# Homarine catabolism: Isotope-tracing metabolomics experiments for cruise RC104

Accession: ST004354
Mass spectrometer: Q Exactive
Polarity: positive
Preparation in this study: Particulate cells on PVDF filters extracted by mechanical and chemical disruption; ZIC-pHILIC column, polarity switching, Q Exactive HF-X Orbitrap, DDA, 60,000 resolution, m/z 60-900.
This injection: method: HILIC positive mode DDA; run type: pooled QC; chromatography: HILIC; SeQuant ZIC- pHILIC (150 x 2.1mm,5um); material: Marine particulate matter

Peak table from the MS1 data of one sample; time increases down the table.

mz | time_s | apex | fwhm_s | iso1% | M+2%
301.9057 | 676 | 2.5e4 | 18 | - | -
250.9063 | 676 | 2.0e4 | 21 | - | -
295.9270 | 676 | 1.6e4 | 34 | - | -
203.1389 | 676 | 1.6e4 | 22 | - | -
260.9525 | 676 | 1.3e4 | 18 | - | -
183.0300 | 676 | 1.1e4 | 7 | - | -
230.0894 | 676 | 1.1e4 | 9 | - | -
74.5312 | 676 | 9.5e3 | 10 | - | -
191.0246 | 676 | 9.3e3 | 7 | - | -
215.0879 | 678 | 1.4e4 | 34 | - | -
385.8488 | 678 | 1.2e4 | 13 | - | -
170.9575 | 679 | 4.7e4 | 55 | - | -
265.9292 | 679 | 2.2e4 | 24 | - | -
189.0274 | 679 | 1.8e4 | 10 | - | -
292.0196 | 679 | 1.6e4 | 10 | - | -
261.9839 | 679 | 1.5e4 | 10 | - | -
99.9802 | 679 | 1.5e4 | 39 | - | -
262.9498 | 679 | 9.9e3 | 10 | - | -
291.9327 | 680 | 3.1e4 | 38 | - | -
294.8845 | 680 | 2.5e4 | 13 | - | -
246.1101 | 680 | 2.3e4 | 18 | - | -
145.0009 | 680 | 1.8e4 | 21 | - | -
383.8518 | 680 | 1.4e4 | 14 | - | -
267.9263 | 680 | 1.4e4 | 32 | - | -
232.9403 | 680 | 1.3e4 | 10 | - | -
292.8873 | 680 | 1.1e4 | 16 | - | -
307.9035 | 680 | 1.0e4 | 14 | - | -
279.9496 | 680 | 1.0e4 | 13 | - | -
257.9892 | 681 | 3.7e4 | 21 | - | -
147.0760 | 681 | 2.8e4 | 5 | - | -
112.0759 | 681 | 2.4e4 | 61 | - | -
316.0557 | 681 | 2.1e4 | 6 | - | -
175.0712 | 681 | 1.8e4 | 27 | - | -
216.9629 | 681 | 1.6e4 | 18 | - | -
259.1069 | 681 | 1.5e4 | 14 | - | -
218.9600 | 681 | 1.5e4 | 17 | - | -
296.8816 | 681 | 1.4e4 | 22 | - | -
175.1228 | 681 | 1.0e4 | 15 | - | -
354.0883 | 681 | 9.7e3 | 13 | - | -
259.9864 | 682 | 3.9e4 | 15 | - | -
60.0581 | 682 | 3.2e4 | 58 | - | -
286.9762 | 682 | 2.3e4 | 11 | - | -
242.9865 | 682 | 2.3e4 | 13 | - | -
146.0810 | 682 | 2.3e4 | 26 | - | -
216.0955 | 682 | 1.6e4 | 34 | - | -
234.9375 | 682 | 1.5e4 | 11 | - | -
332.0749 | 682 | 1.2e4 | 22 | - | -
148.0037 | 682 | 9.8e3 | 8 | - | -
107.0606 | 682 | 9.7e3 | 18 | - | -
144.1017 | 682 | 9.4e3 | 19 | - | -
219.1336 | 682 | 7.9e3 | 13 | - | -
214.9742 | 684 | 5.2e4 | 8 | - | -
206.1021 | 684 | 4.3e4 | 30 | - | -
269.1049 | 684 | 3.9e4 | 18 | - | -
285.1441 | 684 | 2.7e4 | 15 | - | -
117.1136 | 684 | 2.3e4 | 6 | - | -
152.0373 | 684 | 2.1e4 | 13 | - | -
216.9715 | 684 | 1.9e4 | 9 | - | -
184.0369 | 684 | 1.8e4 | 39 | - | -
288.9735 | 684 | 1.7e4 | 11 | - | -
133.0737 | 684 | 1.6e4 | 17 | - | -
280.0428 | 684 | 1.5e4 | 13 | - | -
180.9987 | 684 | 1.5e4 | 8 | - | -
244.9838 | 684 | 1.4e4 | 7 | - | -
91.0529 | 684 | 1.3e4 | 15 | - | -
236.1489 | 684 | 1.2e4 | 21 | - | -
202.9916 | 684 | 1.1e4 | 6 | - | -
256.2631 | 684 | 9.6e3 | 14 | - | -
204.1228 | 685 | 4.1e4 | 22 | - | -
81.5210 | 685 | 1.3e4 | 9 | - | -
242.1149 | 685 | 9.2e3 | 14 | - | -
184.0452 | 686 | 4.5e4 | 13 | - | -
321.1055 | 686 | 3.8e4 | 13 | - | -
303.1182 | 686 | 2.8e4 | 13 | - | -
73.0654 | 686 | 2.3e4 | 12 | - | -
152.0373 | 686 | 2.0e4 | 8 | - | -
362.0832 | 686 | 1.5e4 | 8 | - | -
189.0176 | 686 | 1.4e4 | 12 | - | -
246.0216 | 686 | 1.2e4 | 10 | - | -
75.0940 | 686 | 9.9e3 | 20 | - | -
165.0507 | 688 | 5.0e4 | 16 | - | -
140.0040 | 688 | 3.3e4 | 8 | - | -
259.0078 | 688 | 1.8e4 | 25 | - | -
143.0188 | 688 | 1.6e4 | 13 | - | -
235.1037 | 688 | 1.6e4 | 16 | - | -
68.0501 | 688 | 1.5e4 | 136 | - | -
128.1182 | 688 | 1.4e4 | 28 | - | -
91.0546 | 688 | 1.3e4 | 21 | - | -
379.0960 | 688 | 1.2e4 | 7 | - | -
279.1587 | 688 | 1.1e4 | 9 | - | -
172.1523 | 688 | 1.1e4 | 49 | - | -
240.1420 | 688 | 1.1e4 | 30 | - | -
160.0733 | 688 | 1.1e4 | 12 | - | -
103.0869 | 688 | 9.2e3 | 16 | - | -
210.0470 | 688 | 8.1e3 | 13 | - | -
158.1650 | 689 | 5.3e4 | 69 | - | -
156.9905 | 689 | 4.7e4 | 155 | - | -
227.0179 | 689 | 3.9e4 | 172 | - | -
198.0107 | 689 | 3.3e4 | 8 | - | -
179.0537 | 689 | 2.8e4 | 32 | - | -
234.0692 | 689 | 1.8e4 | 10 | - | -
142.0479 | 689 | 1.6e4 | 44 | - | -
203.0398 | 689 | 1.5e4 | 8 | - | -
143.0450 | 689 | 1.4e4 | 15 | - | -
137.0559 | 689 | 1.1e4 | 51 | - | -
230.2475 | 689 | 1.1e4 | 53 | - | -
210.0548 | 689 | 7.6e3 | 13 | - | -
186.0429 | 689 | 7.6e3 | 7 | - | -
207.0725 | 690 | 4.7e4 | 141 | - | -
138.0273 | 690 | 3.7e4 | 128 | - | -
202.1071 | 690 | 3.6e4 | 21 | - | -
132.0654 | 690 | 2.2e4 | 23 | - | -
134.0811 | 690 | 1.9e4 | 13 | - | -
252.0676 | 690 | 1.7e4 | 9 | - | -
359.1381 | 690 | 1.3e4 | 49 | - | -
123.1122 | 690 | 1.1e4 | 18 | - | -
234.1332 | 690 | 9.4e3 | 16 | - | -
129.0657 | 692 | 3.4e4 | 17 | - | -
140.0148 | 692 | 2.5e4 | 29 | - | -
270.0106 | 692 | 2.2e4 | 34 | - | -
128.0706 | 692 | 1.2e4 | 26 | - | -
123.0150 | 692 | 1.1e4 | 13 | - | -
394.0062 | 692 | 9.5e3 | 37 | - | -
223.0206 | 692 | 9.4e3 | 15 | - | -
134.0963 | 692 | 9.2e3 | 14 | - | -
134.1173 | 692 | 8.4e3 | 8 | - | -
270.1477 | 692 | 8.0e3 | 15 | - | -
147.0075 | 692 | 7.9e3 | 15 | - | -
84.0118 | 693 | 5.2e4 | 92 | - | -
95.0495 | 693 | 3.0e4 | 20 | - | -
216.0960 | 693 | 1.3e4 | 16 | - | -
131.0468 | 693 | 1.2e4 | 19 | - | -
334.1259 | 693 | 1.1e4 | 16 | - | -
243.0162 | 693 | 1.1e4 | 12 | - | -
222.0571 | 693 | 1.1e4 | 26 | - | -
308.9900 | 693 | 9.0e3 | 9 | - | -
72.0775 | 693 | 8.5e3 | 58 | - | -
94.0520 | 693 | 8.4e3 | 29 | - | -
141.1132 | 693 | 7.9e3 | 9 | - | -
158.9859 | 694 | 2.5e4 | 54 | - | -
113.0711 | 694 | 1.3e4 | 30 | - | -
164.1055 | 694 | 9.7e3 | 38 | - | -
150.0265 | 694 | 8.1e3 | 19 | - | -
139.1228 | 695 | 5.0e4 | 873 | - | -
396.9695 | 695 | 3.8e4 | 36 | 38 | -
195.0684 | 695 | 3.2e4 | 19 | - | -
438.9971 | 695 | 1.8e4 | 39 | - | -
439.9936 | 695 | 1.8e4 | 38 | - | -
99.0407 | 695 | 1.5e4 | 32 | - | -
453.9735 | 695 | 1.4e4 | 38 | - | -
110.0272 | 695 | 1.1e4 | 15 | - | -
74.0329 | 695 | 1.0e4 | 24 | - | -
368.9574 | 695 | 1.0e4 | 23 | - | -
97.0845 | 695 | 7.7e3 | 17 | - | -
162.9843 | 697 | 2.0e4 | 39 | - | -
335.1335 | 697 | 1.8e4 | 16 | - | -
320.1090 | 697 | 1.6e4 | 55 | - | -
106.0378 | 697 | 1.3e4 | 154 | - | -
123.0653 | 697 | 1.3e4 | 35 | - | -
178.0823 | 697 | 1.2e4 | 105 | - | -
160.0123 | 697 | 1.0e4 | 38 | - | -
286.1127 | 697 | 8.0e3 | 9 | - | -
107.0606 | 697 | 7.5e3 | 11 | - | -
275.0708 | 698 | 4.5e4 | 18 | - | -
140.0041 | 698 | 4.3e4 | 49 | - | -
101.0712 | 698 | 3.4e4 | 23 | - | -
94.5440 | 698 | 3.2e4 | 175 | - | -
414.9799 | 698 | 1.8e4 | 34 | - | -
352.9797 | 698 | 1.8e4 | 24 | - | -
501.9129 | 698 | 1.6e4 | 35 | - | -
279.0009 | 698 | 1.6e4 | 38 | - | -
142.0018 | 698 | 1.5e4 | 32 | - | -
126.0349 | 698 | 1.3e4 | 91 | - | -
523.8951 | 698 | 1.3e4 | 30 | - | -
498.9497 | 698 | 1.2e4 | 35 | - | -
352.2590 | 698 | 1.1e4 | 43 | - | -
123.0659 | 698 | 9.9e3 | 23 | - | -
240.0139 | 698 | 8.2e3 | 26 | - | -
312.0158 | 698 | 8.2e3 | 31 | - | -
558.9170 | 698 | 7.6e3 | 22 | - | -
154.9475 | 698 | 7.6e3 | 12 | - | -
328.9773 | 699 | 4.2e4 | 37 | - | -
140.0667 | 699 | 2.6e4 | 53 | - | -
271.0077 | 699 | 2.5e4 | 167 | - | -
185.0258 | 699 | 1.8e4 | 38 | - | -
275.1232 | 699 | 1.6e4 | 18 | - | -
168.0252 | 699 | 1.3e4 | 91 | - | -
145.9341 | 699 | 1.3e4 | 34 | - | -
416.9776 | 699 | 1.3e4 | 19 | - | -
140.0469 | 699 | 1.1e4 | 10 | - | -
161.0918 | 699 | 1.0e4 | 12 | - | -
187.1262 | 699 | 9.8e3 | 44 | - | -
166.9799 | 699 | 9.0e3 | 10 | - | -
156.0654 | 699 | 8.3e3 | 17 | - | -
241.0186 | 701 | 5.2e4 | 38 | - | -
153.0899 | 701 | 4.1e4 | 28 | - | -
173.0919 | 701 | 3.1e4 | 19 | - | -
148.0733 | 701 | 3.0e4 | 23 | - | -
210.0721 | 701 | 2.1e4 | 19 | - | -
122.6880 | 701 | 1.9e4 | 19 | - | -
224.0364 | 701 | 1.8e4 | 46 | - | -
123.3942 | 701 | 1.7e4 | 20 | - | -
544.9371 | 701 | 1.6e4 | 8 | - | -
83.5363 | 701 | 1.4e4 | 29 | - | -
163.5242 | 701 | 1.3e4 | 14 | - | -
136.0635 | 701 | 1.3e4 | 20 | - | -
164.6117 | 701 | 1.3e4 | 37 | - | -
190.9562 | 701 | 8.4e3 | 31 | - | -
152.0930 | 702 | 2.3e4 | 22 | - | -
171.0762 | 702 | 2.2e4 | 20 | - | -
542.9395 | 702 | 1.6e4 | 39 | - | -
135.0665 | 702 | 1.6e4 | 16 | - | -
164.9812 | 702 | 1.1e4 | 54 | - | -
184.1079 | 702 | 7.7e3 | 11 | - | -
221.0231 | 704 | 3.8e4 | 75 | - | -
201.0388 | 704 | 3.8e4 | 174 | - | -
124.0038 | 704 | 2.7e4 | 46 | - | -
112.0997 | 704 | 1.1e4 | 109 | - | -
543.9407 | 704 | 1.0e4 | 32 | - | -
201.0011 | 704 | 9.8e3 | 31 | - | -
99.5315 | 704 | 9.7e3 | 21 | - | -
288.0838 | 704 | 8.2e3 | 13 | - | -
304.9925 | 704 | 8.0e3 | 12 | - | -
437.9961 | 705 | 3.6e4 | 42 | - | -
88.0398 | 705 | 3.6e4 | 22 | - | -
114.1045 | 705 | 1.2e4 | 37 | - | -
219.9891 | 705 | 1.2e4 | 26 | - | -
647.8830 | 705 | 1.1e4 | 30 | - | -
159.0302 | 705 | 8.1e3 | 38 | - | -
186.1851 | 705 | 8.0e3 | 8 | - | -
151.0351 | 706 | 3.3e4 | 166 | - | -
398.9670 | 706 | 1.5e4 | 42 | - | -
123.0155 | 706 | 1.3e4 | 14 | - | -
315.9985 | 706 | 1.2e4 | 31 | - | -
254.9986 | 706 | 1.2e4 | 26 | - | -
503.9108 | 706 | 1.1e4 | 30 | - | -
307.9559 | 706 | 1.1e4 | 38 | - | -
103.0869 | 706 | 1.0e4 | 17 | - | -
358.2006 | 706 | 9.2e3 | 22 | - | -
319.1130 | 708 | 2.4e4 | 22 | - | -
225.2071 | 708 | 2.4e4 | 168 | - | -
234.1849 | 708 | 1.3e4 | 33 | - | -
346.9494 | 708 | 1.0e4 | 37 | - | -
454.9600 | 708 | 8.7e3 | 11 | - | -
125.1073 | 709 | 1.4e4 | 80 | - | -
286.9851 | 709 | 1.2e4 | 14 | - | -
237.0006 | 709 | 1.1e4 | 30 | - | -
123.0152 | 709 | 1.1e4 | 77 | - | -
275.0906 | 709 | 1.1e4 | 27 | - | -
175.1228 | 709 | 9.5e3 | 29 | - | -
123.0316 | 711 | 4.7e4 | 26 | - | -
383.3990 | 711 | 3.4e4 | 180 | - | -
164.0531 | 711 | 3.0e4 | 31 | - | -
115.0596 | 711 | 2.2e4 | 30 | - | -
196.0565 | 711 | 1.4e4 | 20 | - | -
83.0560 | 711 | 1.4e4 | 30 | - | -
139.0072 | 711 | 1.3e4 | 23 | - | -
126.0774 | 711 | 1.1e4 | 17 | - | -
240.1420 | 711 | 9.9e3 | 27 | - | -
497.9176 | 711 | 9.6e3 | 26 | - | -
94.0396 | 711 | 9.1e3 | 28 | - | -
74.0929 | 711 | 9.0e3 | 31 | - | -
418.9514 | 711 | 8.7e3 | 26 | - | -
62.9824 | 711 | 8.5e3 | 10 | - | -
517.8911 | 711 | 7.9e3 | 15 | - | -
480.9391 | 711 | 7.7e3 | 19 | - | -
127.0727 | 712 | 2.9e4 | 193 | - | -
190.0708 | 712 | 1.4e4 | 14 | - | -
87.0555 | 712 | 9.9e3 | 29 | - | -
266.1231 | 713 | 2.1e4 | 25 | - | -
215.0888 | 713 | 1.8e4 | 19 | - | -
286.2120 | 713 | 1.1e4 | 22 | - | -
345.9415 | 713 | 9.9e3 | 12 | - | -
311.9658 | 713 | 9.3e3 | 42 | - | -
158.1539 | 713 | 8.8e3 | 15 | - | -
165.0303 | 713 | 8.5e3 | 15 | - | -
163.0327 | 715 | 4.2e4 | 172 | - | -
115.5572 | 715 | 3.3e4 | 85 | - | -
491.2231 | 715 | 1.5e4 | 15 | - | -
279.1587 | 715 | 1.1e4 | 49 | - | -
175.1076 | 715 | 8.4e3 | 10 | - | -
144.1018 | 715 | 8.4e3 | 14 | - | -
181.1625 | 715 | 8.4e3 | 10 | - | -
184.1443 | 715 | 8.3e3 | 25 | - | -
183.0781 | 716 | 1.1e4 | 15 | - | -
261.1430 | 716 | 1.0e4 | 55 | - | -
161.0960 | 717 | 1.9e4 | 75 | - | -
115.0600 | 717 | 1.6e4 | 10 | - | -
186.0358 | 717 | 1.4e4 | 89 | - | -
365.0924 | 717 | 1.4e4 | 19 | - | -
164.0799 | 719 | 2.3e4 | 12 | - | -
123.0549 | 719 | 7.8e3 | 18 | - | -
308.1157 | 720 | 1.2e4 | 20 | - | -
242.0784 | 720 | 1.2e4 | 12 | - | -
135.1015 | 720 | 8.9e3 | 18 | - | -
72.0852 | 720 | 8.0e3 | 26 | - | -
279.0587 | 721 | 2.6e4 | 15 | - | -
165.1465 | 721 | 1.0e4 | 72 | - | -
175.0712 | 723 | 5.1e4 | 20 | - | -
274.0682 | 723 | 3.5e4 | 21 | - | -
348.0699 | 723 | 2.4e4 | 33 | - | -
340.2671 | 723 | 2.3e4 | 124 | - | -
388.1807 | 723 | 2.1e4 | 26 | - | -
217.0599 | 723 | 1.3e4 | 8 | - | -
88.1125 | 723 | 1.1e4 | 19 | - | -
292.0624 | 724 | 3.2e4 | 25 | - | -
229.0666 | 724 | 2.7e4 | 23 | - | -
74.5311 | 724 | 1.2e4 | 45 | - | -
238.0322 | 724 | 1.2e4 | 18 | - | -
238.0447 | 724 | 1.2e4 | 14 | - | -
304.2478 | 724 | 8.2e3 | 22 | - | -
132.0654 | 726 | 4.7e4 | 25 | - | -
153.0707 | 726 | 4.5e4 | 22 | - | -
89.0553 | 726 | 4.4e4 | 22 | - | -
131.0468 | 726 | 3.5e4 | 20 | - | -
85.0419 | 726 | 2.1e4 | 22 | - | -
102.5358 | 726 | 2.0e4 | 28 | - | -
174.0759 | 726 | 1.8e4 | 23 | - | -
85.0289 | 726 | 1.3e4 | 30 | - | -
69.0341 | 726 | 1.2e4 | 11 | - | -
161.0139 | 726 | 9.3e3 | 10 | - | -
249.0154 | 726 | 8.9e3 | 6 | - | -
96.0447 | 726 | 8.8e3 | 21 | - | -
88.0519 | 726 | 8.4e3 | 11 | - | -
134.0570 | 726 | 7.6e3 | 20 | - | -
152.0737 | 727 | 4.1e4 | 19 | - | -
136.0636 | 727 | 4.1e4 | 23 | - | -
365.1049 | 727 | 2.6e4 | 22 | - | -
117.0660 | 727 | 1.7e4 | 30 | - | -
325.1125 | 727 | 1.5e4 | 28 | - | -
315.0033 | 727 | 1.0e4 | 41 | - | -
357.0260 | 728 | 3.3e4 | 25 | - | -
95.0495 | 728 | 2.8e4 | 30 | - | -
291.0284 | 728 | 1.8e4 | 25 | - | -
206.0772 | 728 | 1.4e4 | 20 | - | -
258.0964 | 728 | 1.4e4 | 20 | - | -
111.0555 | 728 | 1.3e4 | 40 | - | -
212.0569 | 728 | 1.2e4 | 26 | - | -
359.0234 | 728 | 1.2e4 | 15 | - | -
75.0940 | 728 | 8.5e3 | 11 | - | -
180.0616 | 730 | 5.0e4 | 20 | 15 | -
152.0674 | 730 | 4.1e4 | 23 | - | -
317.0825 | 730 | 2.3e4 | 15 | - | -
215.0888 | 730 | 1.8e4 | 14 | - | -
188.0667 | 730 | 1.0e4 | 20 | - | -
135.0602 | 730 | 1.0e4 | 17 | - | -
103.0869 | 730 | 9.8e3 | 53 | - | -
339.0645 | 730 | 7.6e3 | 11 | - | -
233.0380 | 731 | 4.4e4 | 23 | - | -
135.0665 | 731 | 3.8e4 | 22 | - | -
171.0762 | 731 | 3.0e4 | 22 | - | -
136.0618 | 731 | 2.7e4 | 44 | - | -
308.0399 | 731 | 2.1e4 | 23 | - | -
273.2533 | 731 | 1.6e4 | 77 | - | -
238.0520 | 731 | 1.4e4 | 20 | - | -
107.0656 | 731 | 1.3e4 | 15 | - | -
167.0430 | 731 | 1.2e4 | 185 | - | -
164.0532 | 732 | 2.1e4 | 24 | - | -
148.0487 | 732 | 1.2e4 | 12 | - | -
257.0993 | 732 | 1.2e4 | 23 | - | -
134.0632 | 732 | 1.0e4 | 19 | - | -
221.0881 | 732 | 9.6e3 | 13 | - | -
74.0929 | 732 | 9.4e3 | 17 | - | -
131.0339 | 732 | 8.4e3 | 19 | - | -
84.0579 | 734 | 2.8e4 | 41 | - | -
128.0706 | 734 | 1.1e4 | 27 | - | -
183.0336 | 734 | 1.1e4 | 12 | - | -
409.1097 | 734 | 1.0e4 | 14 | - | -
384.0619 | 734 | 8.8e3 | 12 | - | -
379.0082 | 734 | 8.0e3 | 5 | - | -
382.0648 | 735 | 4.7e4 | 19 | - | -
284.1964 | 735 | 3.9e4 | 177 | - | -
219.0973 | 735 | 1.7e4 | 15 | - | -
336.0521 | 735 | 1.7e4 | 23 | - | -
86.0516 | 735 | 1.2e4 | 22 | - | -
186.0274 | 735 | 7.7e3 | 8 | - | -
341.0508 | 736 | 1.1e4 | 15 | - | -
150.0645 | 738 | 2.3e4 | 23 | - | -
253.0862 | 738 | 1.7e4 | 22 | - | -
217.0699 | 738 | 1.2e4 | 16 | - | -
398.0423 | 738 | 1.2e4 | 19 | - | -
293.0631 | 738 | 1.1e4 | 20 | - | -
307.0059 | 738 | 9.7e3 | 16 | - | -
234.0721 | 738 | 8.9e3 | 16 | - | -
154.0048 | 738 | 8.8e3 | 41 | - | -
304.2478 | 738 | 8.2e3 | 37 | - | -
268.0601 | 739 | 1.8e4 | 23 | - | -
341.0382 | 739 | 1.4e4 | 19 | - | -
89.0714 | 739 | 1.3e4 | 103 | - | -
294.0599 | 739 | 1.2e4 | 19 | - | -
97.0845 | 739 | 1.1e4 | 35 | - | -
350.0528 | 739 | 1.1e4 | 5 | - | -
129.0658 | 739 | 8.9e3 | 29 | - | -
164.0802 | 740 | 3.0e4 | 12 | - | -
538.1971 | 740 | 1.8e4 | 18 | - | -
139.0281 | 740 | 1.5e4 | 14 | - | -
83.0657 | 740 | 1.4e4 | 11 | - | -
125.0470 | 740 | 1.3e4 | 63 | - | -
168.0782 | 740 | 1.3e4 | 26 | - | -
217.1068 | 740 | 1.2e4 | 15 | - | -
